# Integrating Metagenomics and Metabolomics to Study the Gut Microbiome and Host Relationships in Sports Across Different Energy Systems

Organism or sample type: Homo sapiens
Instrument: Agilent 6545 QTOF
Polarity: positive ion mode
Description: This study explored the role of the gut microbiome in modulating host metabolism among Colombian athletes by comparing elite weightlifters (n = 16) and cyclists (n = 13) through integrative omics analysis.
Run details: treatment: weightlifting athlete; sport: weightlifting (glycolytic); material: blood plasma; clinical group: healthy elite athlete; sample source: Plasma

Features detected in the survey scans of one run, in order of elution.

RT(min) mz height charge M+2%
18.12 85.958 1.3e3 - -
18.14 865.492 2.4e3 - -
18.14 840.487 1.8e3 - -
18.14 95.951 1.7e3 - -
18.14 841.493 1.7e3 - -
18.14 753.571 1.6e3 - -
18.14 101.959 1.6e3 - -
18.14 228.269 1.6e3 - -
18.15 68.983 2.4e3 - -
18.15 406.329 1.8e3 - -
18.17 571.429 4.0e3 - -
18.17 93.956 3.2e3 - -
18.17 868.522 1.5e3 - -
18.18 77.039 2.3e3 - -
18.18 114.091 1.5e3 - -
18.18 321.316 1.4e3 - -
18.18 899.501 1.3e3 - -
18.18 875.473 1.2e3 - -
18.18 121.028 1.1e3 - -
18.20 299.258 2.0e3 - -
18.20 876.467 1.6e3 1 80
18.20 559.473 1.2e3 - -
18.20 76.933 1.2e3 - -
18.20 133.930 1.2e3 - -
18.22 619.492 7.3e3 1 -
18.22 281.248 5.0e3 - -
18.22 80.940 3.4e3 - -
18.22 571.932 2.5e3 2 -
18.22 92.904 1.6e3 - -
18.23 107.049 2.9e3 - -
18.23 101.949 2.6e3 - -
18.23 99.935 2.0e3 - -
18.23 149.059 1.7e3 - -
18.25 71.940 7.9e3 - -
18.25 224.128 3.4e3 - -
18.25 84.938 3.2e3 - -
18.25 284.296 2.9e3 - -
18.25 253.253 2.3e3 - -
18.25 68.943 1.8e3 - -
18.25 132.102 1.3e3 - -
18.25 121.072 1.3e3 - -
18.25 89.906 1.2e3 - -
18.27 575.468 2.4e3 - -
18.27 119.087 1.8e3 - -
18.28 99.925 2.9e3 - -
18.28 67.935 2.5e3 - -
18.28 75.936 2.4e3 - -
18.28 860.509 1.8e3 1 -
18.28 107.085 1.5e3 - -
18.28 719.574 1.3e3 - -
18.28 122.055 1.3e3 - -
18.28 842.524 1.2e3 - -
18.28 214.917 1.2e3 - -
18.30 156.890 2.2e3 - -
18.30 83.930 2.2e3 - -
18.30 85.954 1.3e3 - -
18.30 95.086 1.2e3 - -
18.30 883.434 1.1e3 - -
18.32 101.941 2.5e3 - -
18.32 222.114 1.6e3 - -
18.32 568.429 1.4e3 - -
18.32 866.518 1.2e3 - -
18.32 184.885 1.2e3 - -
18.33 885.443 1.2e3 - -
18.33 909.436 1.2e3 - -
18.35 910.430 1.2e3 - -
18.37 140.951 2.5e3 - -
18.37 114.948 1.7e3 - -
18.38 90.903 1.6e3 - -
18.38 117.945 1.5e3 - -
18.40 76.943 1.9e3 - -
18.40 907.436 1.5e3 - -
18.40 870.540 1.3e3 - -
18.42 302.020 5.6e3 1 -
18.42 346.010 2.2e3 - -
18.42 549.416 1.9e3 - -
18.48 117.935 6.0e3 - -
18.48 112.100 1.9e3 - -
18.48 243.006 1.8e3 - -
18.51 396.966 1.4e3 - -
18.51 86.943 1.2e3 - -
18.55 80.993 1.8e3 - -
18.60 103.955 1.7e3 - -
18.60 90.958 1.3e3 - -
18.61 72.954 5.7e3 - -
18.61 400.935 1.2e3 - -
18.73 86.946 1.8e3 - -
18.78 262.856 1.2e3 - -
18.81 392.818 1.4e3 - -
18.81 347.817 1.4e3 - -
18.84 100.932 3.0e3 - -
18.84 160.862 1.6e3 - -
18.86 79.006 1.2e3 - -
18.88 89.950 2.0e3 - -
18.88 81.947 1.8e3 - -
18.89 424.831 2.6e3 - -
18.89 96.961 2.1e3 - -
18.89 217.860 1.9e3 - -
18.89 453.822 1.5e3 - -
18.93 233.875 1.3e3 - -
